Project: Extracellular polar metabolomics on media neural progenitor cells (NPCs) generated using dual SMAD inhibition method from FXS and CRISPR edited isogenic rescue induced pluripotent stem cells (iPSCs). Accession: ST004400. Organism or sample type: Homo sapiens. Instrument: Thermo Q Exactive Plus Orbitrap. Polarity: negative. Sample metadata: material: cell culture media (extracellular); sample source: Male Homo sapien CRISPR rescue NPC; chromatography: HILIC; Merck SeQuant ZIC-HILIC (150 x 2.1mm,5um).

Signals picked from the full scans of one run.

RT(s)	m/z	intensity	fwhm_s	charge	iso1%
775	108.019	4.6e5	27	-	-
775	124.050	4.6e5	24	-	-
775	162.066	4.2e5	27	-	-
775	187.062	4.1e5	16	-	-
775	119.024	3.9e5	16	-	-
775	172.062	3.8e5	26	-	-
775	189.077	3.7e5	39	-	-
775	173.046	3.5e5	26	-	-
775	160.051	3.3e5	27	-	-
775	198.078	3.2e5	26	-	-
775	146.035	3.2e5	27	-	-
775	177.077	3.0e5	27	-	-
775	133.040	2.8e5	26	-	-
775	190.073	2.7e5	16	-	-
775	116.024	2.6e5	26	-	-
775	135.030	2.5e5	14	-	-
775	164.046	2.3e5	27	-	-
775	214.073	2.1e5	27	-	-
775	150.030	1.9e5	27	-	-
775	228.089	1.9e5	6	-	-
775	213.089	1.9e5	26	-	-
775	120.019	1.8e5	27	-	-
775	108.055	1.8e5	27	-	-
775	123.019	1.8e5	27	-	-
775	188.057	1.8e5	27	-	-
775	94.003	1.8e5	24	-	-
775	196.062	1.7e5	17	-	-
775	225.089	1.7e5	4	-	-
775	200.093	1.7e5	17	-	-
775	183.067	1.6e5	26	-	-
775	161.082	1.6e5	16	-	-
775	191.057	1.6e5	27	-	-
775	162.077	1.6e5	16	-	-
775	212.094	1.5e5	16	-	-
775	158.035	1.5e5	14	-	-
775	89.013	1.5e5	24	-	-
775	156.056	1.5e5	26	-	-
775	135.066	1.5e5	16	-	-
775	203.093	1.4e5	16	-	-
775	176.046	1.4e5	24	-	-
775	138.030	1.4e5	26	-	-
775	191.093	1.4e5	16	-	-
775	151.061	1.4e5	14	-	-
775	204.088	1.4e5	16	-	-
775	205.072	1.3e5	27	-	-
775	132.019	1.3e5	16	-	-
775	158.071	1.3e5	26	-	-
775	169.051	1.2e5	23	-	-
775	211.073	1.2e5	37	-	-
775	155.035	1.2e5	14	-	-
775	137.046	1.1e5	14	-	-
775	165.077	1.1e5	19	-	-
775	185.046	9.9e4	26	-	-
775	199.073	9.8e4	39	-	-
775	239.105	9.3e4	5	-	-
775	123.030	8.9e4	13	-	-
775	217.073	8.6e4	20	-	-
775	153.030	8.4e4	36	-	-
775	176.082	8.2e4	24	-	-
775	188.093	8.2e4	14	-	-
775	180.077	8.0e4	12	-	-
775	190.062	7.5e4	14	-	-
775	94.040	7.4e4	9	-	-
775	93.045	7.2e4	10	-	-
775	218.068	7.1e4	14	-	-
775	100.003	7.1e4	17	-	-
775	84.019	6.9e4	7	-	-
775	192.077	6.7e4	24	-	-
775	152.034	6.6e4	75	-	-
775	206.068	6.2e4	6	-	-
775	220.083	6.1e4	10	-	-
778	172.950	1.2e5	65	-	-
778	118.050	1.0e5	149	-	-
778	384.192	7.3e4	30	-	-
780	156.077	6.2e5	20	-	-
780	213.084	1.7e5	29	-	-
781	347.216	3.1e5	17	-	-
781	543.296	1.6e5	16	-	-
781	695.440	1.3e5	13	-	-
781	370.202	1.2e5	20	1	12
781	162.030	7.7e4	26	-	-
781	109.003	7.0e4	35	-	-
783	133.050	5.1e5	14	-	-
783	169.097	3.6e5	46	-	-
783	166.061	1.5e5	27	-	-
783	94.976	1.5e5	4	-	-
783	133.059	1.3e5	26	-	-
783	140.045	1.3e5	16	-	-
783	76.003	1.1e5	26	-	-
783	135.019	8.9e4	26	-	-
783	98.035	8.2e4	23	-	-
783	84.019	8.1e4	6	-	-
783	165.040	7.5e4	94	-	-
783	157.030	6.8e4	43	-	-
783	521.328	4.7e5	15	1	21
784	94.992	4.7e5	20	-	-
784	174.101	2.9e5	22	-	-
784	154.061	2.1e5	32	-	-
784	173.096	1.6e5	20	-	-
784	142.040	1.0e5	14	-	-
784	391.180	6.2e4	29	-	-
784	162.022	6.0e4	14	-	-
784	565.294	8.7e4	18	-	-
785	347.070	1.5e5	23	1	11
785	174.066	1.5e5	27	-	-
785	229.062	1.0e5	32	-	-
785	207.088	6.7e4	9	-	-
785	212.057	6.5e4	9	-	-
786	485.027	7.4e4	23	-	-
786	559.275	6.0e4	20	-	-
787	122.060	6.0e4	50	-	-
788	132.029	1.2e5	35	-	-
790	174.961	3.1e5	248	-	-
790	178.058	1.8e5	30	-	-
790	118.021	6.2e4	74	-	-
791	195.086	3.6e5	32	-	-
791	172.949	1.5e5	26	-	-
791	306.077	8.8e4	59	-	-
793	157.051	7.1e5	12	-	-
793	130.040	7.0e5	12	-	-
793	133.050	7.0e5	13	-	-
793	90.008	5.5e5	12	-	-
793	172.062	3.4e5	10	-	-
793	146.035	2.8e5	61	-	-
793	116.024	2.4e5	12	-	-
793	158.046	2.3e5	12	-	-
793	214.073	2.2e5	10	-	-
793	188.057	1.9e5	12	-	-
793	89.013	1.6e5	6	-	-
793	147.030	1.6e5	24	-	-
793	183.067	1.5e5	55	-	-
793	156.056	1.3e5	53	-	-
793	199.062	1.2e5	61	-	-
793	142.040	1.2e5	7	-	-
793	158.035	1.2e5	9	-	-
793	151.061	1.1e5	9	-	-
793	176.046	1.1e5	9	-	-
793	132.019	1.0e5	9	-	-
793	162.030	9.6e4	9	-	-
793	172.051	9.6e4	22	-	-
793	211.073	9.4e4	61	-	-
793	117.045	8.5e4	14	-	-
793	218.068	7.9e4	7	-	-
793	192.078	6.4e4	10	-	-
793	170.082	6.4e4	46	-	-
793	180.066	6.2e4	35	-	-
793	257.116	6.0e4	10	-	-
794	135.030	1.9e5	10	-	-
794	135.066	1.0e5	59	-	-
794	199.073	9.4e4	12	-	-
794	235.078	8.2e4	23	-	-
794	175.953	7.5e4	186	-	-
794	98.035	6.4e4	10	-	-
795	110.071	1.3e5	29	-	-
795	94.003	9.1e4	7	-	-
795	76.003	8.5e4	9	-	-
795	115.050	7.3e4	27	-	-
795	253.077	6.5e4	39	-	-
797	272.883	1.7e5	65	-	-
798	94.982	1.7e5	19	-	-
798	135.970	6.1e4	23	-	-
800	192.911	7.2e4	22	-	-
803	117.927	1.1e5	65	-	-
803	124.006	8.1e4	26	-	-
804	94.992	5.4e5	14	-	-
804	74.992	3.9e5	32	-	-
806	133.050	5.5e5	33	-	-
806	158.071	1.0e5	12	-	-
806	142.040	9.4e4	48	-	-
806	170.046	6.7e4	10	-	-
806	111.044	6.1e4	106	-	-
806	366.053	6.0e4	110	-	-
806	137.071	5.9e4	23	-	-
807	217.073	6.9e4	12	-	-
808	213.078	8.6e4	49	-	-
808	147.030	8.3e4	17	-	-
808	118.003	7.2e4	39	-	-
808	180.077	6.6e4	22	-	-
808	212.057	6.5e4	20	-	-
808	182.046	6.0e4	6	-	-
808	209.009	5.9e4	30	-	-
810	172.964	1.2e5	29	-	-
810	134.052	6.6e4	12	-	-
811	112.936	7.8e5	13	-	-
813	74.992	4.0e5	29	-	-
813	172.949	1.4e5	23	-	-
814	94.992	5.7e5	6	-	-
817	94.003	2.0e5	43	-	-
817	120.019	1.5e5	51	-	-
817	146.054	1.1e5	43	-	-
817	176.046	1.0e5	49	-	-
817	177.041	1.0e5	38	-	-
817	191.093	9.9e4	53	-	-
817	137.046	9.6e4	22	-	-
817	151.061	9.5e4	42	-	-
817	135.019	9.0e4	49	-	-
817	84.019	8.1e4	14	-	-
817	217.073	8.0e4	23	-	-
817	162.030	7.9e4	46	-	-
817	165.040	7.3e4	38	-	-
